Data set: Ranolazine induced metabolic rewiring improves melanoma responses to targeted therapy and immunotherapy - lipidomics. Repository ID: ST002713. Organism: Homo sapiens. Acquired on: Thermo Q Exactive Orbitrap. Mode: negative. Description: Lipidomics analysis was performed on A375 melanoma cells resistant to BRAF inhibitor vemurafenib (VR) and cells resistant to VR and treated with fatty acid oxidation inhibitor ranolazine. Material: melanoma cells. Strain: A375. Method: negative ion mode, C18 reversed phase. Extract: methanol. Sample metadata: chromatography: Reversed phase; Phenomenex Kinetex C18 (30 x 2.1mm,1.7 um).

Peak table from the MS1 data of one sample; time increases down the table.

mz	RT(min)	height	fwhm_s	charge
381.3016	2.31	1.5e4	20	-
325.2020	2.31	1.4e4	3	-
425.1850	2.31	1.4e4	8	-
405.2861	2.31	1.4e4	5	-
297.1712	2.31	1.2e4	6	-
493.2659	2.31	1.2e4	5	-
311.2596	2.32	9.3e4	15	1
463.2910	2.32	2.1e4	13	-
193.0866	2.32	1.7e4	4	-
149.0598	2.32	1.4e4	110	-
451.3432	2.32	1.4e4	18	-
144.1101	2.32	1.3e4	4	-
481.2997	2.32	5.6e4	4	1
459.3335	2.32	3.5e4	3	-
568.3630	2.32	3.4e4	4	-
489.2772	2.32	3.3e4	4	-
207.1387	2.32	2.4e4	64	-
585.3647	2.32	1.9e4	7	-
303.1452	2.32	1.7e4	36	-
457.2814	2.32	1.3e4	5	-
323.2595	2.33	8.1e4	6	1
412.3430	2.33	3.8e4	3	-
411.3120	2.33	3.1e4	18	-
529.4477	2.33	1.8e4	2	-
411.2392	2.33	1.4e4	10	-
383.2079	2.33	1.2e4	4	-
377.2186	2.33	1.1e4	6	-
247.1188	2.34	1.1e5	3	-
309.2053	2.34	6.8e4	4	-
564.3676	2.34	3.0e4	9	-
240.0586	2.34	2.8e4	3	-
370.3051	2.34	1.8e4	11	-
295.1899	2.34	1.6e4	3	-
151.0755	2.34	1.3e4	2	-
423.3487	2.34	1.2e4	3	-
277.2176	2.35	1.3e5	5	1
466.2945	2.35	4.7e4	3	-
551.3829	2.35	4.0e4	3	-
241.0565	2.35	1.4e4	2	-
441.2503	2.35	1.1e4	4	-
395.2443	2.36	4.4e4	3	-
671.4173	2.36	4.2e4	2	1
599.3806	2.36	1.5e4	6	-
517.2659	2.36	1.3e4	8	-
219.1752	2.37	7.1e4	13	-
233.1030	2.37	4.5e4	4	-
734.4129	2.37	3.2e4	2	-
447.0643	2.37	1.3e4	2	-
383.2443	2.37	1.3e4	5	-
417.1916	2.37	1.1e4	4	-
329.1905	2.37	2.6e4	2	-
526.2526	2.37	1.7e4	10	-
349.2752	2.37	1.5e4	2	-
211.1085	2.37	1.3e4	9	-
265.2176	2.38	2.2e4	7	-
462.2997	2.39	1.5e5	3	1
457.3177	2.39	1.1e5	4	1
387.2757	2.39	4.9e4	5	-
543.2976	2.39	5.3e4	3	1
461.2914	2.39	2.4e4	3	-
708.4469	2.39	2.0e4	3	-
168.9886	2.39	1.9e4	64	-
391.3056	2.39	1.6e4	6	-
326.0786	2.39	1.5e4	2	-
149.0598	2.39	1.4e4	4	-
219.0872	2.40	3.6e4	3	-
183.0657	2.40	1.9e4	4	-
153.0548	2.40	1.8e4	56	-
438.3698	2.40	1.7e4	3	-
305.1610	2.40	1.7e4	6	-
423.3121	2.41	1.4e4	3	-
437.2906	2.42	1.1e5	5	1
328.2575	2.42	2.2e4	8	-
443.2654	2.42	1.5e4	5	-
427.1976	2.42	1.1e4	4	-
429.1081	2.43	8.8e4	3	-
376.2789	2.43	7.9e4	3	-
283.2438	2.43	2.1e4	3	-
294.1351	2.43	2.1e4	4	-
409.2360	2.43	1.8e4	2	-
170.1179	2.43	1.5e4	12	-
186.1210	2.43	1.3e4	8	-
168.1022	2.43	1.3e4	3	-
788.5452	2.43	1.2e4	3	-
243.9531	2.43	6.9e4	49	-
413.2915	2.43	4.7e4	6	-
391.3169	2.43	1.7e4	9	-
509.3850	2.43	1.5e4	3	-
431.1046	2.43	1.4e4	3	-
160.9345	2.43	1.3e4	3	-
158.0895	2.43	1.2e4	8	-
321.2053	2.43	1.2e4	2	-
303.1090	2.43	1.1e4	5	-
519.2810	2.43	1.1e4	4	-
285.2711	2.44	2.8e4	85	-
508.3411	2.44	1.9e4	2	-
345.1923	2.44	1.7e4	23	-
459.3340	2.44	1.5e4	3	-
515.2863	2.45	1.6e4	6	-
197.9060	2.45	1.4e4	4	-
